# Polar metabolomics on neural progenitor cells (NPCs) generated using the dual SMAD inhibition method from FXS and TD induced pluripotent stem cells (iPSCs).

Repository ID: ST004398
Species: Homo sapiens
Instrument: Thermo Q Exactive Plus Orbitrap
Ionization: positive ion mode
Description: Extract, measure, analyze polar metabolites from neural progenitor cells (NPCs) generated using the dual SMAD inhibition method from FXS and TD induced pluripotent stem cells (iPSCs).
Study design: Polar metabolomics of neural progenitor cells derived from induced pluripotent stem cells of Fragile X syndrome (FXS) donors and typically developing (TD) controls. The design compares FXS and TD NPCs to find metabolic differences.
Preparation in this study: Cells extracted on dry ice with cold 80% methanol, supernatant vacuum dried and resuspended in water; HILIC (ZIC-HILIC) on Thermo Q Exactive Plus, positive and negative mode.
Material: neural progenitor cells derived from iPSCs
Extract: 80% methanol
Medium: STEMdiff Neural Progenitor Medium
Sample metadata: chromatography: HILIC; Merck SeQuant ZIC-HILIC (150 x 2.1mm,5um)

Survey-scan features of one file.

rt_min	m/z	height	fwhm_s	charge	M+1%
8.50	123.055	3.3e6	21	-	-
8.50	615.175	2.2e6	10	1	30
8.50	179.048	1.9e6	11	1	6
8.50	233.059	7.2e5	11	-	-
8.52	86.061	9.0e6	7	1	5
8.52	346.047	2.6e6	16	1	14
8.52	129.066	9.8e5	7	-	-
8.52	637.158	9.0e5	13	1	37
8.55	110.072	2.1e6	37	-	-
8.57	156.077	9.4e6	11	1	6
8.57	106.050	5.2e6	6	-	-
8.57	72.081	2.1e6	10	-	-
8.60	118.061	4.8e6	10	-	-
8.60	76.040	3.0e6	10	-	-
8.60	513.140	2.5e6	6	-	-
8.60	113.108	1.7e6	23	-	-
8.60	491.157	1.2e6	8	1	21
8.62	148.060	1.1e8	8	1	0
8.62	399.144	6.8e6	10	1	18
8.62	149.064	6.4e6	10	1	14
8.62	102.055	5.8e6	10	1	5
8.62	106.050	5.6e6	8	-	-
8.62	222.029	1.2e6	25	-	-
8.64	262.050	1.2e7	38	-	-
8.64	86.097	3.3e6	6	-	-
8.64	98.984	1.6e6	8	-	-
8.64	399.129	1.5e6	8	-	-
8.64	395.161	1.1e6	8	-	-
8.67	216.063	3.9e6	13	-	-
8.69	184.060	2.2e6	17	-	-
8.69	184.089	1.6e6	13	-	-
8.69	378.124	1.1e6	17	-	-
8.69	184.041	8.6e5	14	-	-
8.71	125.000	5.6e6	8	-	-
8.71	104.107	2.2e6	10	-	-
8.71	182.865	1.7e6	10	-	-
8.71	185.293	1.5e6	13	-	-
8.74	184.073	1.6e9	14	1	6
8.74	367.139	1.9e8	15	1	11
8.74	550.205	8.0e6	11	1	17
8.74	185.071	5.5e6	15	-	-
8.74	86.097	4.1e6	10	1	6
8.74	98.984	2.5e6	10	-	-
8.74	582.210	9.9e5	18	1	34
8.74	381.103	8.6e5	11	-	-
8.74	733.271	7.7e5	7	-	-
8.74	140.011	6.9e5	13	-	-
8.76	176.055	3.0e6	13	-	-
8.76	158.045	1.1e6	13	-	-
8.76	88.040	1.1e6	23	-	-
8.76	572.187	1.1e6	14	-	-
8.78	182.866	1.4e6	7	-	-
8.78	159.077	8.2e5	13	-	-
8.81	184.092	1.3e6	6	-	-
8.81	176.103	8.2e5	14	-	-
8.81	162.076	7.8e5	8	-	-
8.83	134.045	4.4e6	13	-	-
8.85	206.055	6.6e6	25	-	-
8.85	427.106	5.7e6	21	1	15
8.85	389.121	3.2e6	20	1	12
8.88	74.097	4.4e6	7	-	-
8.90	184.046	7.9e5	8	-	-
8.92	111.092	7.8e5	21	-	-
8.97	428.036	1.5e6	13	1	14
8.97	139.123	6.7e5	23	-	-
8.99	113.108	2.0e6	16	-	-
9.02	130.159	2.2e6	38	-	-
9.02	84.045	1.5e6	7	-	-
9.02	234.025	7.7e5	14	-	-
9.04	395.109	2.3e6	10	1	13
9.04	489.114	2.0e6	10	1	15
9.04	216.014	6.7e5	13	-	-
9.07	212.043	2.7e7	10	1	4
9.07	88.076	2.8e6	45	-	-
9.07	423.079	2.3e6	9	1	8
9.07	132.077	2.0e6	33	-	-
9.09	114.066	7.6e5	21	-	-
9.09	405.009	6.8e5	13	-	-
9.11	204.087	4.0e6	11	1	8
9.11	608.089	3.6e6	13	1	20
9.11	138.055	1.7e6	11	1	9
9.11	245.113	9.1e5	13	1	12
9.14	192.032	2.9e6	11	1	8
9.14	630.071	9.1e5	11	1	16
9.14	146.027	9.0e5	11	-	-
9.16	147.076	5.2e6	38	-	-
9.16	131.086	1.3e6	221	-	-
9.18	104.107	8.8e6	6	-	-
9.21	123.055	3.4e6	10	-	-
9.21	88.076	2.7e6	11	-	-
9.21	123.041	1.2e6	68	1	12
9.26	104.107	1.9e7	4	1	6
9.26	156.077	6.3e6	14	1	8
9.26	231.097	1.2e6	14	1	12
9.26	116.071	9.3e5	24	-	-
9.28	164.008	1.9e6	18	-	-
9.28	86.097	1.7e6	38	-	-
9.28	110.072	1.4e6	27	-	-
9.28	343.012	7.1e5	9	-	-
9.30	72.081	1.7e6	65	-	-
9.30	305.027	1.4e6	13	1	4
9.30	115.123	1.0e6	71	-	-
9.30	325.092	9.4e5	9	1	8
9.35	283.045	1.6e7	11	1	5
9.35	424.064	3.3e6	10	1	6
9.35	105.111	1.2e6	13	-	-
9.35	565.084	9.4e5	9	1	11
9.37	142.026	4.4e7	14	1	0
9.40	147.076	4.3e6	27	-	-
9.40	143.030	9.3e5	14	-	-
9.40	589.029	6.7e5	10	1	16
9.44	204.087	8.2e5	14	-	-
9.44	545.987	7.9e5	7	-	-
9.44	132.077	6.7e5	20	-	-
9.47	502.945	1.4e6	10	1	9
9.47	268.103	7.1e5	18	-	-
9.49	171.149	5.2e6	313	-	-
9.49	123.055	3.9e6	113	-	-
9.49	459.903	2.2e6	11	1	7
9.49	114.092	9.8e5	34	-	-
9.49	116.071	8.7e5	11	-	-
9.49	212.043	7.4e5	16	-	-
9.52	98.985	1.3e6	10	-	-
9.54	416.860	2.4e6	14	1	5
9.56	336.894	1.1e6	20	1	5
9.61	113.108	2.3e6	44	-	-
9.66	223.075	1.8e7	13	1	7
9.66	88.022	1.1e6	23	-	-
9.66	319.072	8.0e5	10	1	7
9.66	134.027	7.1e5	13	-	-
9.71	88.076	2.9e6	53	-	-
9.71	245.057	6.8e5	14	1	11
9.73	447.068	1.4e6	10	1	13
9.75	104.107	1.8e7	6	1	6
9.75	114.092	2.8e6	24	1	8
9.75	324.059	1.2e6	10	1	8
9.75	115.123	9.2e5	27	-	-
9.75	139.123	7.5e5	40	-	-
9.78	131.118	6.9e6	20	1	7
9.78	74.097	4.7e6	67	-	-
9.94	508.003	1.6e7	14	1	11
9.94	212.095	1.3e7	40	1	7
9.94	529.970	3.1e6	11	1	24
9.94	136.062	2.1e6	20	1	6
9.94	570.999	1.5e6	11	1	25
9.94	627.949	7.3e5	14	1	28
9.97	265.112	2.5e6	31	1	13
9.97	405.009	2.3e6	13	1	13
9.97	422.036	1.2e6	11	1	10
9.97	584.089	8.5e5	13	1	16
10.04	291.130	5.3e6	11	1	10
10.04	122.072	8.0e5	74	1	8
10.13	100.112	1.1e6	82	-	-
10.13	115.123	9.8e5	27	-	-
10.18	283.019	7.3e5	10	1	11
10.23	427.095	1.2e6	11	1	17
10.23	100.112	1.0e6	141	-	-
10.25	88.076	2.7e6	10	-	-
10.28	305.098	4.7e7	11	1	12
10.28	148.060	1.5e7	11	1	5
10.28	631.170	3.8e6	9	1	27
10.28	84.045	2.0e6	14	1	5
10.28	287.087	1.5e6	10	1	13
10.30	350.155	3.4e7	13	1	14
10.30	327.080	9.6e6	11	1	12
10.30	343.054	1.6e6	13	1	12
10.44	132.077	1.2e6	6	-	-
10.47	242.642	9.5e5	16	2	30
10.49	74.097	5.0e6	19	-	-
10.56	86.097	2.0e6	23	-	-
10.56	142.948	6.9e5	22	-	-
10.61	238.038	7.4e5	10	1	8
10.63	74.097	5.5e6	17	-	-
10.71	203.150	1.8e6	16	1	8
10.75	635.141	2.0e6	11	1	24
10.75	156.077	2.0e6	24	-	-
10.78	613.159	1.6e7	11	1	25
10.80	307.083	2.7e6	11	2	24
10.85	263.087	7.9e5	11	1	11
10.87	249.072	2.1e6	11	1	9
10.90	74.097	5.1e6	9	-	-
10.94	502.002	1.3e6	13	1	10
10.97	484.976	2.0e6	14	1	13
11.02	171.149	4.9e6	40	-	-
11.11	322.993	2.5e6	13	1	7
11.11	362.985	1.1e6	17	1	9
11.14	341.003	1.1e6	14	1	7
11.26	483.992	7.7e5	14	1	12
11.38	189.160	2.1e6	16	1	10
11.38	306.093	1.1e6	12	1	12
11.57	116.071	5.5e6	22	1	6
11.57	133.097	5.3e6	19	1	5
11.57	115.087	1.4e6	20	1	6
11.78	74.097	6.0e6	10	-	-
11.93	523.998	7.2e5	16	-	-
12.10	111.092	1.3e6	214	-	-
12.17	130.159	3.2e6	229	-	-
12.17	72.081	1.8e6	140	-	-
12.34	74.097	5.4e6	9	-	-
12.36	137.071	2.0e6	23	1	8
